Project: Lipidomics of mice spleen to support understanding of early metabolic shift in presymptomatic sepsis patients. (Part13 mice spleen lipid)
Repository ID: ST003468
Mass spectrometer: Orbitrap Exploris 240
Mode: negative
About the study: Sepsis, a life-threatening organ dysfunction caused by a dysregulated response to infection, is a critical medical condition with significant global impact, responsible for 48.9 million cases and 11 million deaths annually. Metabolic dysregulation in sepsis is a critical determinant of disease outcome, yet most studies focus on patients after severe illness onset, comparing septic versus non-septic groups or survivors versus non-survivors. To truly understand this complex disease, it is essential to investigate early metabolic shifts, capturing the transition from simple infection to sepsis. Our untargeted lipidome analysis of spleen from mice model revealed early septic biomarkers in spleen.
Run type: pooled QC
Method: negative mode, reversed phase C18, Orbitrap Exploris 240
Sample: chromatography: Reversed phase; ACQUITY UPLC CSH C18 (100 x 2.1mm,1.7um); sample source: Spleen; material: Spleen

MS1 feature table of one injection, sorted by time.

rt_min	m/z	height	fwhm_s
1.05	524.278	2.2e6	4
1.05	816.040	9.4e5	4
1.05	477.050	8.3e5	3
1.05	892.036	7.2e5	3
1.05	792.050	3.6e5	2
1.05	579.064	3.2e5	4
1.05	760.069	2.8e5	3
1.05	517.936	2.6e5	5
1.06	425.053	2.5e6	3
1.06	868.047	2.0e6	3
1.06	449.043	1.4e6	3
1.06	599.059	1.3e6	3
1.06	513.940	1.2e6	5
1.06	906.090	9.3e5	3
1.06	521.081	6.7e5	4
1.06	478.971	5.3e5	3
1.06	755.095	5.1e5	3
1.06	876.081	3.9e5	3
1.06	495.048	3.8e5	2
1.06	509.041	3.7e5	3
1.06	573.032	3.6e5	3
1.06	666.023	2.9e5	6
1.07	203.087	1.4e6	5
1.07	345.031	1.2e6	3
1.07	393.070	1.0e6	3
1.07	317.037	8.9e5	3
1.07	203.074	7.7e5	3
1.07	431.032	7.1e5	3
1.07	439.077	7.0e5	3
1.07	452.072	6.8e5	3
1.07	201.071	4.4e5	4
1.07	375.025	4.2e5	4
1.08	632.952	2.6e6	5
1.08	487.022	2.2e6	3
1.08	801.138	2.1e6	3
1.08	846.166	2.0e6	5
1.08	826.117	8.6e5	5
1.08	552.273	7.5e5	4
1.08	387.097	5.6e5	3
1.08	360.084	3.9e5	9
1.08	614.346	3.7e5	3
1.08	445.084	3.5e5	4
1.08	1216.217	3.4e5	3
1.09	845.165	2.3e6	5
1.09	635.952	1.0e6	4
1.09	553.048	7.7e5	5
1.09	622.923	7.3e5	5
1.09	867.084	6.2e5	4
1.09	625.922	4.6e5	4
1.09	1217.217	4.3e5	3
1.09	560.982	3.2e5	3
1.09	800.099	2.8e5	4
1.09	526.988	2.7e5	7
1.10	530.024	1.2e6	7
1.10	814.061	1.1e6	4
1.10	582.002	1.1e6	7
1.10	864.090	9.8e5	5
1.10	547.073	8.7e5	6
1.10	339.200	6.2e5	7
1.10	476.993	5.4e5	5
1.10	221.155	3.3e5	2
1.12	419.051	2.1e6	3
1.12	860.066	1.3e6	3
1.12	319.228	1.2e6	4
1.12	549.010	5.8e5	6
1.12	475.071	4.9e5	6
1.12	546.073	3.6e5	6
1.12	519.078	3.4e5	5
1.12	852.035	2.6e5	3
1.13	511.962	2.1e6	6
1.13	525.987	1.1e6	5
1.13	600.007	4.7e5	5
1.13	571.973	4.2e5	6
1.13	544.996	3.2e5	6
1.13	571.054	2.9e5	11
1.13	851.038	2.8e5	3
1.13	850.037	2.6e5	4
1.14	533.059	2.4e6	7
1.14	562.012	2.3e6	5
1.14	551.983	1.3e6	6
1.14	519.995	7.2e5	7
1.14	476.278	6.2e5	4
1.14	515.957	4.8e5	5
1.14	904.110	4.7e5	7
1.14	526.294	3.7e5	4
1.15	528.273	1.9e6	4
1.17	934.084	5.0e5	3
1.17	581.044	3.9e5	3
1.17	355.028	3.1e5	13
1.17	627.963	2.9e5	3
1.18	590.346	4.7e5	4
1.19	551.051	4.8e5	4
1.20	581.958	8.5e5	8
1.22	297.047	1.2e6	4
1.24	636.031	1.6e6	5
1.24	607.078	1.4e6	8
1.24	626.002	7.5e5	6
1.24	339.857	3.0e5	18
1.24	621.979	2.9e5	6
1.25	230.766	7.4e5	16
